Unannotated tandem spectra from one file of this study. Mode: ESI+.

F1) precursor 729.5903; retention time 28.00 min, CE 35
Peak m/z	I(rel)
669.501	100.0
670.504	81.0
392.292	69.0
711.580	56.3
393.296	31.7
337.274	24.5
643.357	23.9
711.330	22.6
712.583	19.5
338.277	14.0
712.323	12.8
294.315	10.0
589.558	9.7
671.508	8.7
502.329	8.4
668.498	8.1
605.492	7.8
612.261	7.8
545.508	7.6
588.545	7.4
603.534	7.0
339.289	6.5

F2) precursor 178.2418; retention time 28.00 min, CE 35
Peak m/z	I(rel)
137.964	100.0
137.082	91.0
161.132	72.1
155.975	70.1
137.923	19.8
136.087	12.3
95.086	11.7
121.101	11.6
161.082	10.9
109.969	10.4
137.107	10.3
133.101	10.3
119.086	9.5
135.117	8.9
151.098	7.5
81.070	7.2
154.942	7.1
105.070	6.4
138.102	5.5
109.065	5.3
123.080	5.2
162.102	4.5

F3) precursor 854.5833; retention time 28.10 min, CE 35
Peak m/z	I(rel)
837.556	100.0
291.231	25.3
502.329	23.7
808.575	19.3
838.560	18.7
335.258	12.9
711.416	8.9
719.514	8.6
603.535	7.2
506.361	6.2
793.532	5.9
353.217	5.9
309.190	5.8
397.243	5.5
317.247	5.1
441.270	5.0
749.504	4.7
809.576	4.6
247.205	4.3
265.164	3.8
299.185	3.6
570.303	3.4

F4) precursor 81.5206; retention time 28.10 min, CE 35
Peak m/z	I(rel)
56.965	100.0
79.018	24.9
76.515	13.7
81.520	7.3
67.510	2.5

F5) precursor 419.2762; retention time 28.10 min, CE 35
Peak m/z	I(rel)
398.762	100.0
399.263	71.2
293.135	53.8
399.765	21.6
419.277	20.1
333.167	5.9
171.062	5.0
375.198	4.4
163.014	4.2
155.067	3.9
283.262	3.5
294.139	2.7
335.166	2.0

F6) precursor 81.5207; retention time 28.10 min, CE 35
Peak m/z	I(rel)
79.018	100.0
70.013	40.1
56.965	22.9
61.007	5.2

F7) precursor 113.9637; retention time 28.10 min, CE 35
Peak m/z	I(rel)
113.964	100.0
72.937	3.9
86.060	2.2
96.081	1.8
68.049	1.4
96.044	0.9
86.071	0.6

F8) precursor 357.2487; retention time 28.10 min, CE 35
Peak m/z	I(rel)
348.243	100.0
311.294	56.4
184.073	54.9
348.745	29.8
287.006	23.6
339.289	21.2
357.248	18.1
335.117	13.7
312.298	13.5
353.127	12.7
265.253	10.8
264.269	9.6
285.009	7.0
256.003	6.9
339.268	6.4
262.252	6.3
333.915	5.9
349.246	5.6
334.968	5.2
247.242	5.0
283.263	4.8
263.237	4.3

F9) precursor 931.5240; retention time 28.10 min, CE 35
Peak m/z	I(rel)
502.329	100.0
623.287	69.9
885.517	52.6
839.511	52.1
328.995	30.3
857.522	29.4
601.245	26.4
619.256	21.6
506.360	19.3
301.001	18.0
503.332	16.0
886.521	10.7
487.295	6.7
624.290	6.5
539.266	6.1
858.525	6.1
840.517	6.0
838.502	4.8
605.275	4.6
884.507	4.6
602.250	4.6
603.534	4.5

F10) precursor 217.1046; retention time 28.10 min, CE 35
Peak m/z	I(rel)
176.972	100.0
208.014	30.7
190.003	27.1
175.954	24.6
176.953	23.7
161.133	17.1
147.117	14.8
199.988	13.9
135.117	12.6
133.101	12.5
176.013	12.3
80.948	10.8
121.101	10.4
175.148	7.8
199.110	6.8
189.091	6.7
119.085	6.5
109.101	6.0
199.149	5.9
95.085	5.8
107.086	5.2
157.101	5.0

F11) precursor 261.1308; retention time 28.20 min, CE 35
Peak m/z	I(rel)
237.908	100.0
255.919	67.1
243.101	61.7
243.211	39.3
238.946	27.6
237.956	16.9
149.133	15.5
217.105	15.1
135.117	11.7
121.101	10.5
163.148	9.5
231.062	9.5
95.085	9.4
238.930	9.2
256.956	9.2
233.165	9.0
242.105	8.6
237.936	8.5
161.132	7.8
243.174	7.2
109.101	6.8
243.137	6.3

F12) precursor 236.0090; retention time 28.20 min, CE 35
Peak m/z	I(rel)
236.009	100.0
217.998	19.3
213.923	5.0
179.106	3.6
104.070	3.2
194.938	3.0
212.947	3.0
207.054	1.8
214.004	1.6
208.014	1.5
176.972	1.2
230.957	1.1
195.993	0.9
189.043	0.8
193.930	0.6
211.984	0.6
219.195	0.5
171.120	0.5
